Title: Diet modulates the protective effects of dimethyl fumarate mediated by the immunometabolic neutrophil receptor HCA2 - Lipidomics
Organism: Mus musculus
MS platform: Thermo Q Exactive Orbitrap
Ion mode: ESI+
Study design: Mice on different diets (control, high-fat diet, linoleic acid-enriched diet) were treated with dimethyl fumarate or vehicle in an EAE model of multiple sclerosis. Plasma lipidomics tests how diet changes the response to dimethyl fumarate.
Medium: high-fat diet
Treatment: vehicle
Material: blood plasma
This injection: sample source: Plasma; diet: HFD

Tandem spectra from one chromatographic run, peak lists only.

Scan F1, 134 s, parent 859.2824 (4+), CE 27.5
mz,intensity
246.923,44
296.005,54
309.281,82
325.971,59
462.981,66
589.875,76
1400.043,72
1436.145,100
1617.278,82

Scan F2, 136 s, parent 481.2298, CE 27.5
mz,intensity
50.336,9
53.186,8
73.631,10
86.448,10
91.952,19
143.338,11
146.982,67
155.740,10
481.234,100

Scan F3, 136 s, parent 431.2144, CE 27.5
mz,intensity
87.122,7
91.949,18
91.954,13
146.982,58
157.806,8
285.244,44
431.218,100

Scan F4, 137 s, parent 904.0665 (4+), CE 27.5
mz,intensity
281.247,36
283.263,35
309.281,100
327.203,37
375.201,43
387.018,35
490.113,36
578.090,42
648.691,45
853.399,42
1086.988,45
1105.917,42
1660.100,61
1715.698,44

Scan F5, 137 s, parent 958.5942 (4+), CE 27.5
mz,intensity
309.279,100
310.282,21
412.809,22
415.253,29
508.873,28
510.658,29
701.304,26
756.026,32
757.594,27
2518.174,35
2762.758,32

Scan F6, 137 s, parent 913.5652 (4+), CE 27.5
mz,intensity
255.541,30
281.250,34
307.264,100
309.279,43
507.277,39
510.596,75
540.396,36
1340.932,50

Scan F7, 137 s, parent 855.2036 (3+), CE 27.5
mz,intensity
177.112,53
239.150,19
249.423,19
250.546,20
281.248,35
307.266,31
309.280,100
632.571,25
767.316,29
1356.636,32

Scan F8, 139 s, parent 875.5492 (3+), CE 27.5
mz,intensity
281.248,100
309.279,68
321.274,28
358.071,29
445.794,34
756.648,39
900.515,42

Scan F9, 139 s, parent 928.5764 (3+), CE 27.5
mz,intensity
218.970,31
227.641,34
271.237,34
307.263,56
309.280,100
526.272,49
767.100,48
1883.035,67
2168.712,58

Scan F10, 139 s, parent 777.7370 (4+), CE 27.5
mz,intensity
247.195,34
307.265,98
309.280,100
368.349,37
568.472,46
669.830,44
791.533,57
951.653,53
993.534,44
1257.581,48
1464.892,57
2379.297,58

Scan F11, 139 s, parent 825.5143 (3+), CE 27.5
mz,intensity
172.722,32
175.097,37
177.112,93
195.123,35
213.114,36
281.249,55
307.264,82
309.281,100
533.340,42
561.062,44
643.386,50
1464.326,60
1566.732,58
1594.754,60

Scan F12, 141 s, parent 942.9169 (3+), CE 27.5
mz,intensity
243.813,34
307.263,100
309.279,61
437.439,40
546.840,38
582.012,43
708.330,42
1253.687,55
1272.704,47
1756.618,54
2181.208,68

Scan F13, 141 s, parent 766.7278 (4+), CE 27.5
mz,intensity
219.244,36
281.247,56
296.678,39
307.264,100
309.279,100
375.614,39
512.666,49

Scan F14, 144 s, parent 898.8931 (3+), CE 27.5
mz,intensity
187.953,23
191.318,24
239.151,26
307.266,100
308.273,28
309.281,71
327.203,39
679.754,30
997.679,35
1688.988,39

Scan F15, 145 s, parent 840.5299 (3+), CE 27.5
mz,intensity
175.098,18
177.112,50
221.139,15
239.151,18
281.248,17
283.175,19
307.264,24
309.280,100
494.329,22
495.329,17
643.699,15
1753.888,17
2200.626,20
2355.666,20

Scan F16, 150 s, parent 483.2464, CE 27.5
mz,intensity
81.070,2
86.097,3
91.952,9
95.086,2
104.108,5
146.982,36
184.074,100
185.078,30
337.275,11
359.255,2
465.317,3
483.245,4

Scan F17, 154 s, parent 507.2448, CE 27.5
mz,intensity
91.952,33
127.069,7
146.982,58
153.040,6
383.257,10
505.698,8
507.251,100

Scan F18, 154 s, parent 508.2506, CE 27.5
mz,intensity
76.101,4
86.097,6
91.950,10
91.955,5
104.963,4
126.086,4
146.982,9
152.871,4
184.074,100
508.256,18

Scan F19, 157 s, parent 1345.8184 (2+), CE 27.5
mz,intensity
452.965,4
483.250,90
484.258,11
507.250,74
508.255,12
542.324,100
543.330,16
566.324,61
567.331,9
806.808,4
1061.638,5
1085.650,7
1617.614,6
1963.410,5

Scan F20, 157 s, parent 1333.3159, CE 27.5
mz,intensity
104.107,100
105.111,4
146.982,9
318.120,2
483.249,69
483.318,4
484.253,4
507.249,19
542.323,36
566.322,8
704.294,3

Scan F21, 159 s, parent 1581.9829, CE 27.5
mz,intensity
146.982,7
184.074,2
198.089,2
337.276,4
483.250,100
484.253,31
534.355,3
542.323,71
543.327,25

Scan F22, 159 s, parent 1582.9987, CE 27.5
mz,intensity
146.982,9
184.074,77
337.275,4
483.250,100
484.253,58
485.255,15
502.332,14
520.342,73
526.327,8
535.363,4
542.323,63
543.327,45
544.339,41
1252.409,3

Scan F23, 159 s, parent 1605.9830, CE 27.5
mz,intensity
146.982,9
198.089,5
337.275,4
483.250,100
484.255,30
507.250,53
508.251,16
519.971,3
534.358,6
542.324,61
543.326,20
566.323,23
567.328,10
829.462,4

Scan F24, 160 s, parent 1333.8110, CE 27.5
mz,intensity
104.107,100
146.982,10
483.250,62
484.252,7
507.250,16
508.250,2
542.323,33
543.325,4
566.323,9

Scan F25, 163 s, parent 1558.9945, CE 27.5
mz,intensity
184.074,66
502.331,18
520.342,100
1039.694,3

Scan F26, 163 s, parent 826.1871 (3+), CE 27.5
mz,intensity
175.098,8
177.113,31
199.097,8
239.149,9
283.177,11
283.264,14
307.265,16
309.280,100
310.282,20
375.204,6
435.863,6
1029.065,8
1557.353,9
2465.651,9

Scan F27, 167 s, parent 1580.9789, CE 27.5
mz,intensity
146.982,5
238.502,2
337.274,4
357.045,2
483.250,100
521.060,3
542.324,67
697.094,4
835.285,4

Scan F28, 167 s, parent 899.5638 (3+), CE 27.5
mz,intensity
195.124,4
221.139,6
239.149,7
283.176,7
287.152,4
307.265,5
309.279,100
310.283,18
327.202,7
371.230,6
459.282,3
463.256,4
1982.505,3
2546.583,3

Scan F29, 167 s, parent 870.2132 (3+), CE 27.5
mz,intensity
221.139,4
239.150,8
243.124,5
283.176,10
287.152,4
307.264,7
309.279,100
310.283,18
327.203,5
331.177,4
371.230,8
375.203,5
415.256,5
459.280,4

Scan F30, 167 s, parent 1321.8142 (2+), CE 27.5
mz,intensity
184.072,3
201.138,2
209.637,3
421.826,4
429.025,3
483.250,89
484.255,15
542.240,4
542.324,100
543.329,17
549.102,3
1061.652,6
2420.268,5

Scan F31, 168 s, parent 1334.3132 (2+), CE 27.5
mz,intensity
268.074,10
483.251,81
484.255,28
507.249,20
542.323,100
543.328,20
595.810,13
694.726,15
1930.871,16
2053.209,18
2399.222,17
2434.466,16

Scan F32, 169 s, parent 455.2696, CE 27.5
mz,intensity
85.053,24
90.037,5
120.081,33
146.060,16
152.053,19
175.087,6
176.096,5
189.103,12
203.119,52
235.091,86
236.098,72
237.106,5
343.147,7
399.211,100

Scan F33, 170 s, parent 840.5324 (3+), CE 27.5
mz,intensity
175.097,6
177.113,21
184.074,6
221.139,5
239.150,6
283.176,8
283.264,7
307.264,3
309.280,100
310.283,16
327.203,6
371.229,4
419.233,3
508.603,4

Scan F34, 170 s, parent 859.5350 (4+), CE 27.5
mz,intensity
239.148,11
283.176,10
283.264,9
309.279,100
310.282,20
327.202,10
371.230,13
509.992,9
710.775,9
999.702,10
1297.068,9
2347.178,12
3096.922,10
3226.072,10

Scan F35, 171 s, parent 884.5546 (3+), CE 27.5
mz,intensity
195.122,3
221.139,4
239.150,4
283.174,7
283.263,4
287.150,3
309.280,100
310.283,16
327.203,7
331.176,3
371.229,3
415.258,4
463.255,3
518.324,4

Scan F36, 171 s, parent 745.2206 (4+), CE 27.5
mz,intensity
221.138,6
239.149,7
243.123,4
283.263,11
287.148,4
309.279,100
310.283,16
327.201,4
371.229,4
405.992,4
459.286,5
1019.382,5
1693.595,4
2157.601,4

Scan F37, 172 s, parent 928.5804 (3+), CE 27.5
mz,intensity
221.139,2
239.149,3
243.123,2
283.176,6
309.279,100
310.282,13
327.203,6
331.176,3
371.230,5
375.205,3
415.255,2
419.231,3
459.284,3
551.307,2

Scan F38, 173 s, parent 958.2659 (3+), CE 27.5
mz,intensity
221.139,5
239.150,6
243.123,4
283.177,6
287.149,3
307.263,7
309.280,100
310.283,18
327.203,6
371.228,3
415.255,5
463.256,3
551.304,3
1891.651,3

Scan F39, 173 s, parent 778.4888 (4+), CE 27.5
mz,intensity
219.124,4
221.139,4
239.151,4
283.177,7
283.266,5
287.151,3
309.280,100
310.283,23
327.203,5
331.177,4
371.230,4
503.308,4
1002.134,3
1744.384,3

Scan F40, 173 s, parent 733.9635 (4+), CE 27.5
mz,intensity
216.412,3
221.139,4
243.124,6
283.177,6
283.263,10
309.280,100
310.283,12
331.174,4
371.224,4
375.203,5
402.993,4
774.420,4
1861.737,5
2821.995,7

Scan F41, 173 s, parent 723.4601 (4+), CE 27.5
mz,intensity
221.139,6
239.149,5
265.252,4
283.177,4
283.264,13
309.279,100
310.283,25
327.204,6
396.797,4
415.252,8
515.271,5
862.360,5
1367.976,7
1998.745,7

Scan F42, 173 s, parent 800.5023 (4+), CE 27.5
mz,intensity
221.139,5
239.149,5
266.257,3
283.176,8
283.263,4
309.280,100
310.284,25
327.202,6
331.177,4
353.306,3
415.257,3
459.280,3
945.871,4
2086.313,3

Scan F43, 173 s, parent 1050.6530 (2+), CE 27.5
mz,intensity
146.982,28
309.279,15
313.276,21
459.249,95
460.255,9
483.250,17
509.268,10
518.323,100
533.265,27
542.326,11
568.337,13
592.341,13
1100.284,9
1434.255,10

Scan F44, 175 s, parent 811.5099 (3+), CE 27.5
mz,intensity
175.097,5
177.112,23
195.124,4
199.097,4
239.150,5
283.176,9
283.264,6
287.150,4
309.279,100
310.283,21
327.202,5
331.176,4
371.229,4
419.231,5

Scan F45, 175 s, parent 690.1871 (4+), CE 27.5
mz,intensity
245.400,14
283.264,28
309.281,100
310.285,18
345.262,15
390.520,15
396.132,13
461.031,15
619.822,18
786.645,18
1394.304,17
1443.980,17
2058.853,20

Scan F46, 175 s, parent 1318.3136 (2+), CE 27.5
mz,intensity
181.343,20
188.134,23
217.949,30
309.281,100
420.667,33
459.250,53
518.322,71
633.623,36
895.294,43

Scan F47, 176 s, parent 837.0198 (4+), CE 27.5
mz,intensity
239.148,10
283.264,10
309.280,100
310.284,37
368.653,9
371.228,13
415.252,10
422.302,9
507.279,9
2573.239,14
2942.613,15

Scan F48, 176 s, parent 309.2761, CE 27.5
mz,intensity
51.116,17
52.591,17
69.655,21
91.952,53
105.141,23
114.467,28
131.377,23
136.578,23
151.665,24
225.625,24
309.280,100

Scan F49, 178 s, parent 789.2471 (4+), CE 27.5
mz,intensity
239.149,3
283.175,4
283.265,7
309.280,100
310.282,15
327.200,4
331.176,4
371.227,4
415.255,4
432.836,3
459.283,3
463.256,4
1672.948,4
1794.768,4

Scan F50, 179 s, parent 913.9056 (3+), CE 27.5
mz,intensity
221.139,3
239.150,5
283.175,6
287.150,3
307.264,10
309.279,100
310.283,14
327.203,7
331.176,3
371.229,4
375.203,4
415.255,4
419.230,4
463.256,4

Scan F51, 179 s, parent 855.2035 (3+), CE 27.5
mz,intensity
177.113,19
195.123,3
221.139,4
239.149,5
283.175,5
283.264,3
287.151,3
309.280,100
310.283,16
327.201,6
371.228,5
375.203,5
415.257,3
419.230,3

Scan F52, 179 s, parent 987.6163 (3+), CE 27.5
mz,intensity
221.140,3
283.177,4
291.275,2
309.280,100
310.283,14
327.202,4
331.175,3
371.230,3
415.258,4
441.599,3
507.282,3
1141.270,4

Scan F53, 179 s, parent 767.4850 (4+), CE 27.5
mz,intensity
219.123,3
221.139,4
239.150,7
243.124,5
283.177,6
283.264,7
287.149,5
309.280,100
310.283,21
327.203,5
331.177,4
371.230,5
415.256,3
2434.671,3

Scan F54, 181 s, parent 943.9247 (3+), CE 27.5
mz,intensity
195.123,3
199.097,3
221.139,3
239.150,5
283.176,5
309.280,100
310.283,27
311.287,3
327.203,3
371.228,3
419.229,3
459.282,2

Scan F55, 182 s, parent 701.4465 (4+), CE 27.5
mz,intensity
283.175,10
283.264,16
309.280,100
310.284,26
324.420,7
371.225,8
378.144,7
416.833,7
422.966,7
695.805,8
879.622,10
1102.393,9
1212.922,10
2029.453,9

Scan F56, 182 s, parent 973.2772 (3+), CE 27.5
mz,intensity
221.140,3
239.150,6
243.123,4
283.177,4
283.701,2
287.152,2
309.280,100
310.283,27
327.204,5
371.226,5
375.206,3
415.253,3
463.257,3
505.689,2

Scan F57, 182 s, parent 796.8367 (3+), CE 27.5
mz,intensity
175.097,5
177.113,21
195.123,5
239.149,6
283.176,7
283.264,8
309.279,100
309.315,5
310.283,19
327.202,6
331.177,4
371.230,4
1773.976,4
2117.623,4

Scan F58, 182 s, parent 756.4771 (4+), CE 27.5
mz,intensity
221.141,3
239.150,5
283.177,7
283.265,3
287.150,4
309.280,100
310.285,17
327.203,6
331.178,4
371.229,4
415.257,3
820.392,3
1938.704,4
2592.658,4

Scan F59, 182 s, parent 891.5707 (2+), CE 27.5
mz,intensity
133.086,100
177.113,38
283.175,9
283.263,57
284.268,15
287.152,10
307.264,82
309.280,30
375.201,10
419.230,11
463.253,8
781.337,8
879.249,9
1158.062,9

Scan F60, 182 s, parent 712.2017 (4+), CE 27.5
mz,intensity
221.139,7
239.149,8
283.175,8
283.262,7
287.149,7
292.513,6
307.263,6
309.280,100
310.283,16
327.203,7
559.112,6
595.870,6
1055.554,7
2188.158,8

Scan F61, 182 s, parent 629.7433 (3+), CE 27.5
mz,intensity
133.086,61
135.305,45
152.601,51
330.494,74
377.542,90
405.708,71
437.113,82
481.333,84
748.755,95
785.064,94
790.338,100
834.658,92
1104.043,91

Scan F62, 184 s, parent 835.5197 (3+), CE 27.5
mz,intensity
177.113,20
199.097,4
239.148,6
283.177,5
309.279,100
310.282,22
327.202,4
331.179,4
371.229,4
375.207,4
903.132,4
941.726,4
1125.080,4
2192.534,4

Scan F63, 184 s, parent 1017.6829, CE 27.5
mz,intensity
86.097,3
104.107,22
184.074,100
478.330,4
496.341,15
522.357,5

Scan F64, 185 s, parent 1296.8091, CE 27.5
mz,intensity
91.951,38
104.107,100
133.086,36
177.112,8
268.026,9
280.786,8
309.279,64
310.282,10
400.730,9
459.248,46
460.247,15
518.324,46
519.327,20
980.090,8

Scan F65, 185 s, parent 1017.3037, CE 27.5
mz,intensity
86.097,4
104.107,26
184.074,100
478.332,4
496.341,17
522.358,5

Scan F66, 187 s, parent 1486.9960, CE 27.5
mz,intensity
104.107,62
184.074,71
478.330,17
496.341,100

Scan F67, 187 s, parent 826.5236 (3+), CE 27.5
mz,intensity
175.097,4
177.113,18
199.097,4
239.149,6
243.123,4
283.175,8
283.264,5
307.264,9
309.279,100
310.283,29
327.202,7
331.177,5
371.228,4
375.204,4

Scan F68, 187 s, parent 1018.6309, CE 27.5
mz,intensity
86.097,4
104.107,29
105.111,3
184.074,100
185.077,11
478.331,3
496.341,10
497.344,9
522.357,3
523.360,3

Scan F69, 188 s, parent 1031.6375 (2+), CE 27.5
mz,intensity
177.112,22
184.074,82
309.280,52
459.249,56
475.225,34
476.229,44
477.224,72
478.328,15
496.342,36
518.325,41
519.328,18
534.301,48
535.302,59
536.301,100

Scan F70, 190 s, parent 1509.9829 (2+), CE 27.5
mz,intensity
459.249,60
460.253,20
510.357,5
518.324,100
519.327,36
1013.656,8
1014.663,9

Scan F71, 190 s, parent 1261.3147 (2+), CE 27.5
mz,intensity
459.250,81
460.253,11
510.355,4
518.324,100
519.327,16
1013.659,9
1014.657,3

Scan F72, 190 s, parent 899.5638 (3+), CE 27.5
mz,intensity
221.139,3
239.149,4
243.124,2
283.176,5
287.150,3
309.279,100
310.283,16
327.201,5
331.177,2
371.229,4
415.255,3
419.229,2
463.258,3

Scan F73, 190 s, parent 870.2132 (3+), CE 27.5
mz,intensity
195.123,3
221.138,3
239.150,5
243.123,3
283.176,6
287.150,3
307.265,6
309.280,100
310.283,14
327.201,4
331.177,3
371.230,4
375.204,3
419.229,3

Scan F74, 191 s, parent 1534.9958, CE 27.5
mz,intensity
129.932,2
143.958,2
146.982,12
198.090,4
313.276,4
339.292,3
459.250,100
459.314,5
485.195,3
485.266,55
518.323,92
544.339,51
710.501,3
738.540,2

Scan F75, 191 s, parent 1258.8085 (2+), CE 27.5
mz,intensity
184.074,41
260.743,26
406.975,30
478.337,41
510.356,37
515.318,99
515.809,41
520.872,36
762.980,70
926.525,100
1011.145,39
1076.542,41
1422.912,44
1747.022,52

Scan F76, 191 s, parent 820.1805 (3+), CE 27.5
mz,intensity
175.096,3
177.113,17
221.139,4
239.150,4
247.241,4
283.176,6
309.279,100
310.282,14
375.203,4
406.960,3
1487.238,4
2006.491,6
2142.111,4
2370.835,4

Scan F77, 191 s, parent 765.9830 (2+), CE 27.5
mz,intensity
111.824,32
119.640,34
120.846,31
133.086,78
177.114,37
184.072,32
204.260,40
215.235,37
309.280,100
409.794,34
503.217,38
622.106,39
1029.598,40
1208.403,41

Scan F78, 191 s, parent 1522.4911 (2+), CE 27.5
mz,intensity
459.249,64
460.254,7
485.266,13
496.342,3
497.345,3
510.361,3
518.323,100
519.327,13
544.337,18
1013.654,11
1014.677,3
1039.684,7
1438.879,3
2224.217,3

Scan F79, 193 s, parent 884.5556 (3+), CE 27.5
mz,intensity
195.123,3
199.097,2
221.139,3
239.150,5
283.176,7
287.149,3
309.280,100
310.283,18
327.202,6
331.176,3
371.228,3
375.204,2
415.255,2
419.230,2

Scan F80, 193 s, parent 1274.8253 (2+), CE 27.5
mz,intensity
196.126,2
309.280,10
459.249,64
460.256,10
485.263,16
486.269,5
510.357,4
518.323,100
518.397,5
519.326,16
544.340,20
545.345,6
1013.647,5
1625.473,3

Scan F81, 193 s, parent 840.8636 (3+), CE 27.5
mz,intensity
175.097,3
177.113,16
195.124,3
199.098,3
239.150,5
243.124,3
283.177,5
287.151,4
309.280,100
310.283,16
327.204,4
371.229,3
375.205,3
507.286,2

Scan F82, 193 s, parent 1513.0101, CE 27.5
mz,intensity
104.107,100
124.519,5
160.561,5
161.512,4
184.074,75
228.690,5
238.443,4
381.275,5
459.251,7
478.327,13
496.340,70
518.325,8
522.356,36
596.238,5

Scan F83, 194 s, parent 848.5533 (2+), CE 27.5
mz,intensity
131.070,8
133.086,79
155.070,8
177.113,33
195.124,7
265.441,5
283.176,5
283.263,6
284.133,6
307.264,19
309.280,100
315.451,7
600.031,7
1456.609,7

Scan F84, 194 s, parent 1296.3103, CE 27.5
mz,intensity
91.950,85
104.107,100
131.958,18
133.087,30
184.074,30
208.917,21
309.279,71
310.725,20
531.630,26
862.791,22
949.179,23
1035.687,28
1125.456,30

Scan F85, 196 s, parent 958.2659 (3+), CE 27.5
mz,intensity
220.684,5
229.606,5
254.727,6
264.927,6
305.359,5
309.279,100
468.023,6
1315.065,7

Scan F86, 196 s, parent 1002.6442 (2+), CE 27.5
mz,intensity
145.919,3
155.070,4
163.399,3
177.112,14
309.280,100
319.782,4
461.643,5
522.354,5
550.477,5
656.261,5
776.004,5
1046.380,5
1402.187,5
1469.307,7

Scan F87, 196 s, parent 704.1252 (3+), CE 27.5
mz,intensity
155.071,3
175.097,5
177.113,17
221.140,3
265.252,4
283.177,4
283.263,10
309.280,100
310.283,16
327.203,4
415.256,4
459.286,3
503.309,3
551.309,3

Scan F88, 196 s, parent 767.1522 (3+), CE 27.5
mz,intensity
177.113,12
243.125,6
309.279,100
310.282,10
327.201,6
331.175,4
494.046,5
603.744,6
744.161,5
1183.209,6
1705.714,6
1941.287,8

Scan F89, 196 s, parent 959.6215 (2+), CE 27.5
mz,intensity
133.086,53
134.090,5
175.098,4
177.113,16
187.293,4
251.985,5
283.266,7
309.279,100
310.283,38
371.236,5
375.204,5
420.227,5
566.368,5
1818.024,6

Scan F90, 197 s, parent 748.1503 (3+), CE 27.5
mz,intensity
155.070,2
175.097,3
177.113,15
221.140,4
239.149,3
283.176,3
283.264,4
309.279,100
310.283,18
415.260,2
463.256,2
503.313,2
1161.819,2
1796.233,2

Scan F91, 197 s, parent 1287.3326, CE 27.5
mz,intensity
91.951,100
104.107,100
199.156,14
298.802,13
307.125,15
355.723,13
459.251,30
485.263,18
518.327,16
544.336,31
593.390,16
620.431,15
936.290,18
